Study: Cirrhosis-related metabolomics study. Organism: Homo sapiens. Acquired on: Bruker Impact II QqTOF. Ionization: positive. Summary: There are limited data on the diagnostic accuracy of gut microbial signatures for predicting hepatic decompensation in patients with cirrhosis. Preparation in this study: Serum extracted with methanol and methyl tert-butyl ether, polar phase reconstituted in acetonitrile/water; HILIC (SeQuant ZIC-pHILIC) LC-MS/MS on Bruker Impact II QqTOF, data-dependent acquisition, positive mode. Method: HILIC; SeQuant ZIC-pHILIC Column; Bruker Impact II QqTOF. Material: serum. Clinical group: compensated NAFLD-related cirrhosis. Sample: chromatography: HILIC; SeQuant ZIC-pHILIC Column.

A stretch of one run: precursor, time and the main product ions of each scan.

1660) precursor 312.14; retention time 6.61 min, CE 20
strong (>30%): 180.09
medium (5-30%): 91.06

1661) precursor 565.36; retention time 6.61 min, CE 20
strong (>30%): 104.11 184.08

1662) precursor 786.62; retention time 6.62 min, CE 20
strong (>30%): 786.61 184.08 784.59
medium (5-30%): 496.34

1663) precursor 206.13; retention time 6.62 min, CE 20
strong (>30%): 206.12

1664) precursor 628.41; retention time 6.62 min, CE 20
strong (>30%): 414.31 620.89

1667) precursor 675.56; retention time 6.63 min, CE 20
strong (>30%): 184.08 675.55

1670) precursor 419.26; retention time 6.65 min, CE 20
strong (>30%): 155.02

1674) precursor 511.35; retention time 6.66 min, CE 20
strong (>30%): 104.11 184.08 511.37
medium (5-30%): 509.39 508.38 511.40 105.11
weak (<5%): 492.35 86.10 185.08 509.35 509.83

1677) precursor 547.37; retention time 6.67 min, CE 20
strong (>30%): 104.11 184.08 545.35 547.37 544.35
medium (5-30%): 105.12 185.08 487.29 528.35 86.10

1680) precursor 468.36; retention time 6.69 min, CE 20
strong (>30%): 468.32 104.11 184.08
medium (5-30%): 450.31
weak (<5%): 86.10 105.12 258.12 313.28

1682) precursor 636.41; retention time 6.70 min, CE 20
strong (>30%): 627.91 620.90 626.90

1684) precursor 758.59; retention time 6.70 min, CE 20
strong (>30%): 758.58 184.08

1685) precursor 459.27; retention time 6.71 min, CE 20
strong (>30%): 342.31 422.28

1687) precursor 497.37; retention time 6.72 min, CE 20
strong (>30%): 184.08 104.11
medium (5-30%): 497.35 185.08 478.34
weak (<5%): 105.11 86.10

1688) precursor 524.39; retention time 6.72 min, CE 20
strong (>30%): 524.38 184.08 104.11
medium (5-30%): 522.36 506.37 185.08
weak (<5%): 105.11

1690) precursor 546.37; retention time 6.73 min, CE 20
strong (>30%): 544.35 184.08 546.36 104.11
medium (5-30%): 526.34 86.10

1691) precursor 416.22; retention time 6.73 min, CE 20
strong (>30%): 103.04 399.19 155.02 416.22

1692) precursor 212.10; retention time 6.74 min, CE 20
strong (>30%): 212.10

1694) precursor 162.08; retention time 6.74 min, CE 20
strong (>30%): 74.06

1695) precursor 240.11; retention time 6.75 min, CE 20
strong (>30%): 240.11

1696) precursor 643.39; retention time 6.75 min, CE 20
strong (>30%): 414.31 432.32 626.36 627.91 628.40 450.33 643.40
medium (5-30%): 415.31

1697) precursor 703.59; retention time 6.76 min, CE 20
strong (>30%): 184.08 703.58
medium (5-30%): 701.57 185.08

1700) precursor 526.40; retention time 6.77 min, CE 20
strong (>30%): 524.38 184.08 104.11
medium (5-30%): 526.39 506.37
weak (<5%): 185.08 105.11

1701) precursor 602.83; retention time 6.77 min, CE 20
strong (>30%): 341.31

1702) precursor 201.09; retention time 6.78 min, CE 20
strong (>30%): 84.05 90.06

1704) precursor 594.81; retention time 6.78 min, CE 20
strong (>30%): 586.37 592.47

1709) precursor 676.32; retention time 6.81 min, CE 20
strong (>30%): 184.08
medium (5-30%): 676.55 663.46 497.25 518.33 303.20

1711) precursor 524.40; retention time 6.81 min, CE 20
strong (>30%): 524.38 184.08 104.11 522.36
medium (5-30%): 185.08 506.37
weak (<5%): 105.11 86.10

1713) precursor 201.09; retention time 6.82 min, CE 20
strong (>30%): 84.05 90.06
medium (5-30%): 88.04

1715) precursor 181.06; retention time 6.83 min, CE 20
strong (>30%): 69.04

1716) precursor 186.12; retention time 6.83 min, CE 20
strong (>30%): 128.08 100.08

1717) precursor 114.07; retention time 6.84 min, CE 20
strong (>30%): 114.07

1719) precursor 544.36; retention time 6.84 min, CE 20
strong (>30%): 544.35 104.11 184.08
medium (5-30%): 542.33
weak (<5%): 185.08 487.29

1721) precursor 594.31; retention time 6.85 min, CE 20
strong (>30%): 592.48

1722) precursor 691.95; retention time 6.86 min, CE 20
strong (>30%): 184.08 676.43 682.94 683.44 689.58

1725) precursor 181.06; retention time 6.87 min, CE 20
strong (>30%): 69.04

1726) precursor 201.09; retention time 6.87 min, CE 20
strong (>30%): 84.05 90.06

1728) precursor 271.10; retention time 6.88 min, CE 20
strong (>30%): 139.06 122.03

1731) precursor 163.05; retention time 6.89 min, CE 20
strong (>30%): 74.06 120.07

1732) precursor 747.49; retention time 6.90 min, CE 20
strong (>30%): 731.97
